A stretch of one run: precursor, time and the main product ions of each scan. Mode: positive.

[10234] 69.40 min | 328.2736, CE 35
mass = [311.1854,310.2661,293.2802,292.2364,289.6902,288.1393,286.9564,285.8913,284.7727,283.3454,282.1900,254.0661,228.0438,226.1235,216.1989,215.0438,214.2071,213.1395,196.0130,183.9298,153.1750,151.1791,141.0375,129.0891,110.9359,109.9452,100.9323,97.1305]
rel = [0.061,1.000,0.025,0.055,0.015,0.014,0.165,0.013,0.021,0.015,0.084,0.024,0.016,0.015,0.014,0.019,0.029,0.015,0.024,0.014,0.019,0.014,0.014,0.029,0.023,0.019,0.017,0.015]

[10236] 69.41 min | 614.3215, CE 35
mass = [605.4775,599.6206,597.0284,596.1175,595.1921,581.5561,577.6332,573.0271,571.0893,570.3680,569.5904,567.8391,561.4474,555.5718,553.7178,540.1785,511.0412,499.3151,488.7706,484.0889,482.4092,480.8658,464.3605,440.4136,413.3588,384.2111,369.2269,323.2361,320.0874,314.1880,297.2667,243.2720,223.9645,211.2174,193.1716,178.2253]
rel = [0.412,0.199,1.000,0.595,0.199,0.225,0.077,0.124,0.475,0.289,0.269,0.339,0.082,0.151,0.057,0.145,0.150,0.130,0.093,0.068,0.071,0.237,0.112,0.191,0.147,0.101,0.079,0.215,0.187,0.133,0.428,0.064,0.075,0.060,0.081,0.075]

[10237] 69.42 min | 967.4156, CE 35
mass = [953.2859,949.1160,948.4244,947.2571,931.5283,926.0047,921.1967,909.6738,893.6068,859.5950,762.9286,283.1708]
rel = [0.061,0.370,0.164,0.129,0.161,0.312,0.758,1.000,0.321,0.168,0.239,0.188]

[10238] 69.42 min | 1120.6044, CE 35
mass = [1102.6321,1101.9465,1099.6357,1010.7705,994.8331,990.0096,890.2681]
rel = [1.000,0.512,0.235,0.516,0.278,0.270,0.159]

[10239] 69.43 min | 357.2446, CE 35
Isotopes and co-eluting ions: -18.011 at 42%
mass = [348.2596,342.1254,340.2609,339.3018,338.3341,336.9774,331.9983,325.1165,321.3544,320.1995,315.9588,315.1981,313.9097,311.1240,297.3292,269.2559,263.2870,254.9695,245.2463,243.1839,217.1990,202.1610,179.1092,174.9579,171.1489,165.2166,121.0872]
rel = [0.039,0.015,0.026,1.000,0.218,0.010,0.011,0.011,0.083,0.016,0.067,0.034,0.015,0.017,0.015,0.015,0.028,0.025,0.021,0.023,0.010,0.011,0.013,0.016,0.017,0.010,0.011]

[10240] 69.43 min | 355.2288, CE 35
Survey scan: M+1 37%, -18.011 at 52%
mass = [337.2836,331.6573,331.0413,326.4047,319.2774,313.8030,308.7563,295.2582,284.9244,267.0567,225.2137,197.1364,189.1703,133.0412]
rel = [1.000,0.043,0.024,0.324,0.029,0.305,0.017,0.020,0.013,0.044,0.012,0.015,0.013,0.018]

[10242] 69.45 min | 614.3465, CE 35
mass = [596.6871,595.7303,594.5893,585.9449,582.9291,579.7691,578.1220,573.2501,572.4202,568.2310,567.6298,563.3335,555.1807,553.7148,546.0106,542.4538,537.9704,532.2797,526.9103,521.1137,518.4121,484.1722,479.0769,465.3373,463.0275,454.9742,413.2184,409.0234,384.4256,354.6675,353.0051,330.2900,327.2395,313.3806,198.8613,181.2120]
rel = [0.451,1.000,0.196,0.082,0.198,0.057,0.256,0.079,0.278,0.175,0.295,0.207,0.054,0.048,0.141,0.074,0.094,0.233,0.356,0.209,0.085,0.105,0.162,0.174,0.218,0.119,0.086,0.155,0.062,0.150,0.050,0.114,0.145,0.100,0.095,0.180]

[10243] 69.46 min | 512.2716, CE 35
mass = [502.8325,501.6661,495.3414,494.5407,491.1125,484.2559,479.3027,476.5362,472.8984,471.4405,470.6592,469.4974,468.8480,466.0181,461.9304,459.3898,453.1003,452.2119,443.1234,438.3525,418.4043,409.9472,391.0704,385.2576,363.3143,361.0650,347.3492,296.8726,284.1562,282.3221,240.1212,228.1067,209.1598,204.2568,185.7984,161.1368]
rel = [1.000,0.230,0.208,0.655,0.395,0.114,0.319,0.113,0.300,0.318,0.327,0.146,0.193,0.195,0.336,0.071,0.118,0.170,0.174,0.180,0.079,0.136,0.211,0.239,0.336,0.092,0.082,0.300,0.248,0.179,0.143,0.170,0.136,0.151,0.061,0.226]

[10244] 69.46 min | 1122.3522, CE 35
mass = [1103.0471,1102.2933,1085.7825,1081.6284,995.1482,991.1140,990.1343,969.9694,966.1880,891.3917,890.2234,879.1439,878.1805,870.0634,856.0504,806.7279,790.1282,781.9716,779.1882,778.2500,765.9587,759.2167,758.4738,678.5295,675.2765,666.2374,656.4045,654.2819,645.9241]
rel = [0.078,0.020,0.046,0.012,0.024,0.128,1.000,0.034,0.025,0.069,0.343,0.057,0.489,0.072,0.015,0.028,0.093,0.026,0.056,0.140,0.125,0.017,0.020,0.020,0.026,0.075,0.035,0.032,0.073]

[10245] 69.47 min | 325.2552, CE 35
mass = [307.1993,289.2415,279.1696,269.1801,268.0936,265.1025,249.0149,247.2889,237.2116,225.1497,213.1132,212.1336,211.1641,185.0457,183.0325,181.1991,170.9662,156.9598,151.1067,129.0431,121.0810,109.1233,95.0657]
rel = [0.233,0.021,0.011,1.000,0.296,0.015,0.020,0.065,0.010,0.010,0.022,0.014,0.020,0.018,0.012,0.012,0.017,0.014,0.014,0.015,0.014,0.017,0.016]

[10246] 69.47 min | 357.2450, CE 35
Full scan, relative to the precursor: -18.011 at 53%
mass = [348.0829,339.3060,333.8341,333.1411,329.6684,328.3893,321.3586,320.7070,315.8872,314.6740,311.3821,299.3281,297.7559,283.2083,276.2138,274.1008,268.2520,267.2409,263.2373,257.3036,256.0828,255.1504,231.2288,228.9565,227.1274,199.0633,185.2302,181.1598,175.0715,135.1466]
rel = [0.012,1.000,0.010,0.015,0.013,0.026,0.093,0.023,0.059,0.068,0.018,0.013,0.013,0.029,0.014,0.012,0.017,0.010,0.037,0.015,0.015,0.019,0.015,0.012,0.022,0.016,0.013,0.011,0.032,0.012]

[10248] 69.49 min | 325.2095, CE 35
mass = [307.1572,279.3272,269.1812,268.1200,253.0900,247.1820,225.0976,213.1331,212.1620,211.2520,197.0743,185.0499,171.1262,169.0584,157.1409,155.0826,143.1123,136.9844,135.1569,129.0963,122.8731,109.0474]
rel = [0.211,0.013,1.000,0.819,0.021,0.056,0.014,0.035,0.044,0.017,0.011,0.013,0.017,0.017,0.015,0.011,0.014,0.011,0.012,0.011,0.010,0.011]

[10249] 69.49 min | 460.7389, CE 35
mass = [443.2102,442.2509,438.0443,433.4498,432.0075,428.8360,426.2066,425.1048,424.0774,423.2730,419.9633,418.9960,417.4421,416.6896,415.2393,414.3606,404.4014,398.3509,397.2285,389.3445,380.2946,378.8495,370.0609,366.0643,359.1816,344.2606,321.3514,314.0945,309.1469,307.3454,279.3212,266.1962,231.2062,218.9267,193.0522,187.1734]
rel = [0.980,1.000,0.086,0.077,0.152,0.039,0.047,0.193,0.087,0.087,0.129,0.259,0.047,0.078,0.312,0.280,0.046,0.084,0.420,0.079,0.159,0.071,0.040,0.062,0.038,0.038,0.051,0.038,0.085,0.042,0.063,0.038,0.048,0.131,0.059,0.079]

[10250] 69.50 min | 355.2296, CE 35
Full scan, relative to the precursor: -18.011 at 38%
mass = [346.2072,337.3913,331.9759,331.2473,319.3161,313.8988,313.2668,308.6704,295.2518,275.1772,267.0889,261.3130,243.1979,239.2987,227.2096,220.8476,208.9996,207.2042,189.1384,144.9120,143.0925]
rel = [0.012,1.000,0.042,0.012,0.059,0.257,0.095,0.015,0.024,0.011,0.054,0.030,0.039,0.013,0.011,0.012,0.013,0.010,0.015,0.011,0.011]

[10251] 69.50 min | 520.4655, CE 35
mass = [511.1533,504.3141,503.5275,502.2979,494.8135,493.3234,483.6716,479.3271,478.6985,477.4905,476.5065,475.8841,475.2144,473.9128,456.9810,448.8558,434.2131,433.2206,408.3661,394.8176,391.3235,365.3846,363.3118,353.3444,352.2441,337.8855,337.2325,309.3533,306.3264,303.2305,260.0532,259.1739,245.1977,243.1333,238.1257,179.0882]
rel = [0.392,0.072,0.635,1.000,0.075,0.051,0.167,0.901,0.050,0.279,0.081,0.058,0.134,0.838,0.113,0.061,0.141,0.167,0.199,0.123,0.086,0.060,0.172,0.081,0.106,0.207,0.089,0.145,0.058,0.140,0.112,0.068,0.078,0.101,0.177,0.085]

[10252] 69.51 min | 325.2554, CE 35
mass = [307.1891,289.2771,283.6977,279.2202,269.2387,268.1640,267.1987,229.1948,223.1039,213.2711,212.0728,211.0535,209.0500,197.0515,184.9022,170.9892,168.9682,155.1324,143.1493,135.1137,129.1004,122.9857,109.0504,95.0459]
rel = [0.209,0.017,0.026,0.013,1.000,0.290,0.021,0.015,0.013,0.016,0.018,0.027,0.012,0.018,0.015,0.013,0.012,0.012,0.011,0.013,0.012,0.013,0.011,0.018]

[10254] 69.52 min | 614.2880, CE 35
mass = [605.2425,600.9681,597.1363,596.0435,595.3458,589.3412,581.7881,579.5479,578.6329,575.6719,571.9891,570.9661,569.1165,567.1039,566.2337,556.8120,554.5257,552.7296,551.5756,550.0920,544.2798,540.3160,539.4695,508.1169,505.4114,501.1183,497.7069,476.6751,396.6896,376.6779,353.3354,349.4014,323.3851,315.7897,301.3286,267.2526]
rel = [0.144,0.212,0.681,1.000,0.211,0.101,0.228,0.070,0.084,0.116,0.142,0.201,0.142,0.281,0.082,0.082,0.190,0.082,0.138,0.090,0.299,0.093,0.139,0.076,0.315,0.209,0.139,0.186,0.071,0.225,0.180,0.231,0.100,0.148,0.153,0.080]

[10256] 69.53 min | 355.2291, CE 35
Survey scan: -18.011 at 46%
mass = [337.2550,327.4043,326.3947,318.7860,313.9013,313.0004,309.0406,308.2233,297.1799,296.2773,295.2723,281.2294,267.0309,261.2325,253.1852,243.2490,241.1450,235.2162,225.1020,175.1270,171.0880,161.0685,157.0499,137.0366,132.9344]
rel = [1.000,0.104,0.334,0.043,0.252,0.033,0.015,0.011,0.012,0.010,0.022,0.018,0.038,0.031,0.012,0.031,0.018,0.012,0.012,0.011,0.014,0.014,0.012,0.012,0.012]

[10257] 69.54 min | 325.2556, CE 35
mass = [307.2077,297.1786,289.3361,283.8177,269.2508,268.1759,267.0638,247.2480,237.0502,225.2070,213.1547,212.0215,195.0460,185.0873,182.9879,171.0588,169.1520,165.0679,157.1830,151.0775,123.0611,109.0986,95.0843]
rel = [0.161,0.014,0.013,0.021,1.000,0.286,0.024,0.030,0.012,0.024,0.032,0.016,0.013,0.020,0.016,0.012,0.014,0.010,0.010,0.015,0.026,0.017,0.011]

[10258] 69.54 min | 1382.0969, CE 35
mass = [1345.6036]
rel = [1.000]

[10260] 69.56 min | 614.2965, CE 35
mass = [597.1378,596.0764,595.3465,590.6934,585.9254,582.9404,577.6540,575.6768,572.9669,569.9909,567.6735,561.2360,553.6027,551.7493,540.7272,533.4393,518.0421,501.1417,464.9290,461.8802,458.3914,455.7645,454.3212,446.8602,443.2543,411.2921,387.4722,381.2526,374.9734,371.2631,338.2197,309.3210,265.0019,227.8167,219.1602,176.7865]
rel = [0.278,1.000,0.478,0.670,0.419,0.319,0.133,0.127,0.182,0.337,0.139,0.080,0.303,0.169,0.251,0.096,0.067,0.107,0.210,0.120,0.176,0.110,0.164,0.140,0.135,0.094,0.102,0.116,0.121,0.081,0.068,0.269,0.219,0.238,0.415,0.188]

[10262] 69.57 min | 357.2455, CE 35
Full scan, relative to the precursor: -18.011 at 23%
mass = [340.4208,339.3060,336.9166,333.9160,329.3760,328.3939,315.9397,312.1392,311.0943,272.7894,269.2586,264.9287,263.2949,245.3052,227.1499,203.0539,187.1758,161.1450,147.0692,122.8793]
rel = [0.025,1.000,0.017,0.011,0.017,0.019,0.126,0.019,0.017,0.011,0.015,0.012,0.040,0.041,0.025,0.011,0.012,0.011,0.013,0.016]

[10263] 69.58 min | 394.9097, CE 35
mass = [377.3587,376.2811,371.1617,353.8265,353.1766,349.8217,348.7706,336.6693,335.3519,334.2863,313.1746,295.1347,293.0111,277.1519,271.1947,269.2080,248.1600,237.1164,226.8684,223.1683,216.9823,123.0146]
rel = [1.000,0.183,0.016,0.010,0.036,0.021,0.019,0.017,0.023,0.012,0.013,0.013,0.012,0.010,0.011,0.011,0.013,0.013,0.019,0.011,0.011,0.011]

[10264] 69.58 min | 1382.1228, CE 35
mass = [1292.1511,1200.0559]
rel = [1.000,0.190]

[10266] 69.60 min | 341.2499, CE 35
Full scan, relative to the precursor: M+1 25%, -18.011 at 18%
mass = [325.3132,314.3280,307.3330,247.3014,159.1015]
rel = [1.000,0.064,0.032,0.010,0.011]

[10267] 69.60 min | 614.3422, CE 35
mass = [600.7913,597.0325,595.9401,592.0372,591.2921,583.9599,581.2885,578.4052,576.2465,572.2297,570.8795,569.5728,567.5915,560.0015,555.8399,542.6608,533.4799,527.2413,509.3170,483.5356,481.4847,472.3591,469.1183,464.4050,432.1375,413.9944,377.1766,366.7134,349.3887,339.3316,330.9417,328.1591,311.2158,286.0008,283.0912,227.2173]
rel = [0.036,0.515,1.000,0.111,0.034,0.062,0.031,0.130,0.047,0.135,0.069,0.072,0.164,0.056,0.098,0.124,0.041,0.055,0.061,0.047,0.039,0.100,0.059,0.093,0.081,0.063,0.061,0.043,0.063,0.070,0.036,0.034,0.057,0.042,0.074,0.035]

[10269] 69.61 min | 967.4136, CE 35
mass = [948.3599,941.1916,935.3975,913.1500,906.3636,898.1129,885.0486,825.2980,406.9480]
rel = [0.722,0.742,0.979,1.000,0.410,0.511,0.434,0.986,0.558]

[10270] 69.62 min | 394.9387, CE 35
mass = [377.3660,376.3030,363.3470,359.3055,353.7213,352.2583,349.3445,345.2531,339.1926,337.3295,324.7220,323.1960,321.3684,317.1185,301.2379,294.1969,282.8724,260.1312,237.0557,187.0360,161.1426,158.9948,123.0374]
rel = [1.000,0.234,0.015,0.029,0.034,0.025,0.037,0.014,0.019,0.023,0.027,0.016,0.017,0.019,0.064,0.018,0.018,0.012,0.011,0.015,0.020,0.012,0.014]

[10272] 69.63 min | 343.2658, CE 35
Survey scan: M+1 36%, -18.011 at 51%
mass = [325.2977,307.3100,247.1935]
rel = [1.000,0.048,0.026]

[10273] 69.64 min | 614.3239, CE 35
mass = [605.2899,599.4919,597.4166,596.4601,595.7793,592.2702,586.5275,582.8764,579.1910,572.8569,568.4534,567.7018,558.0679,553.7465,550.3062,543.4522,539.5129,523.1595,521.0977,510.8763,499.3681,498.1537,495.3802,483.2232,481.5689,472.4800,466.1349,425.3464,423.3090,412.0937,398.4392,397.3463,384.3842,373.2006,325.2481,222.9557]
rel = [0.284,0.620,0.550,0.639,1.000,0.382,0.115,0.167,0.274,0.177,0.545,0.457,0.219,0.302,0.222,0.096,0.228,0.128,0.100,0.112,0.338,0.142,0.156,0.258,0.137,0.175,0.187,0.095,0.233,0.172,0.241,0.127,0.152,0.181,0.117,0.135]

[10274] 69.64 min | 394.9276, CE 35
mass = [379.0680,377.4434,367.2905,365.3601,362.9068,353.2318,351.3579,349.3203,339.2736,337.1622,336.2535,335.2057,334.2941,333.3976,301.2945,267.9079,263.0902,237.1668]
rel = [0.013,1.000,0.014,0.020,0.013,0.017,0.015,0.016,0.010,0.043,0.016,0.046,0.011,0.011,0.019,0.012,0.015,0.014]

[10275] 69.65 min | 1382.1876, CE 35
mass = [1342.2706,1148.2716]
rel = [0.569,1.000]

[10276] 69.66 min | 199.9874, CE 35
mass = [182.1119,181.0366,158.8750,122.1491,108.1269,98.1333,97.0295,83.9884,83.0100,82.0963,81.0872,69.0399]
rel = [0.024,0.013,1.000,0.018,0.011,0.019,0.021,0.020,0.033,0.015,0.013,0.011]

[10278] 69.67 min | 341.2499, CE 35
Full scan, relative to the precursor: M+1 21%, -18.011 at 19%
mass = [325.2888,307.2870,269.2431,247.2981,243.0548]
rel = [1.000,0.045,0.010,0.022,0.013]

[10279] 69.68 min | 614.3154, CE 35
mass = [605.1960,599.0884,596.7768,595.7458,590.6852,586.2572,582.9736,579.0080,570.2307,568.5687,567.7209,565.4992,556.3394,555.3936,529.4569,522.2540,518.4349,509.4650,494.1608,489.2494,487.8824,483.1978,476.5741,471.4768,465.1866,460.0549,438.9861,425.7787,415.2353,411.1955,404.9569,397.3300,355.4245,337.2894,329.1445,255.1658]
rel = [0.121,0.061,0.721,1.000,0.322,0.261,0.347,0.144,0.138,0.196,0.393,0.281,0.057,0.336,0.210,0.301,0.203,0.071,0.189,0.140,0.140,0.102,0.078,0.416,0.117,0.162,0.065,0.103,0.156,0.103,0.125,0.323,0.164,0.064,0.174,0.115]

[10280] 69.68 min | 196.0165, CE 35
mass = [184.2288,178.0950,177.0376,172.9164,168.0355,165.0798,163.0604,154.9600,153.1452,151.9478,149.1970,139.0831,137.9844,135.0783,133.0969,110.8519,110.0628,96.9536,95.0861,93.0888,90.8925,83.8652,70.9463]
rel = [0.145,0.072,0.056,0.044,0.036,0.010,0.045,1.000,0.011,0.052,0.018,0.121,0.865,0.024,0.040,0.012,0.031,0.013,0.014,0.015,0.012,0.018,0.012]

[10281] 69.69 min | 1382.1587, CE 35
mass = [1363.6113,1360.9177,1033.0068]
rel = [0.642,1.000,0.891]

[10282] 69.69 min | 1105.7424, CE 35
mass = [1103.7405,1086.9880,1063.2792,1059.1304,993.8004,940.8163,865.3943]
rel = [1.000,0.699,0.330,0.199,0.547,0.178,0.199]

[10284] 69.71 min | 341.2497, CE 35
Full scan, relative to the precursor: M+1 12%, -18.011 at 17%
mass = [323.2702,313.2341,305.3345,247.1867,245.1982,231.1442,217.2373,205.2343,202.9654,188.9806,175.0742,173.1662,163.1404,161.0974,156.9396,149.0232,147.0415,135.1289,120.9695,109.0338]
rel = [1.000,0.015,0.025,0.043,0.019,0.015,0.011,0.013,0.020,0.013,0.014,0.013,0.010,0.015,0.010,0.021,0.028,0.030,0.030,0.025]

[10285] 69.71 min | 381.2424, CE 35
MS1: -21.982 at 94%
mass = [372.0688,366.0117,365.0285,364.2223,363.1257,349.2077,339.7876,339.0868,337.1918,335.3364,325.2937,323.0724,321.3856,319.3363,317.1277,296.8403,295.1893,293.2227,289.0242,281.2736,279.1429,275.1497,266.9439,251.2632,225.0037,195.2017,130.9588,122.0656]
rel = [0.038,0.012,0.016,0.033,1.000,0.018,0.067,0.021,0.044,0.018,0.015,0.093,0.035,0.010,0.014,0.022,0.010,0.040,0.035,0.035,0.020,0.012,0.015,0.018,0.011,0.021,0.011,0.013]

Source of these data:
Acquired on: LTQ-FT (Thermo Fisher Scientific)
Sample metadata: a blank or control run
Project: LC-MS analysis of parsley
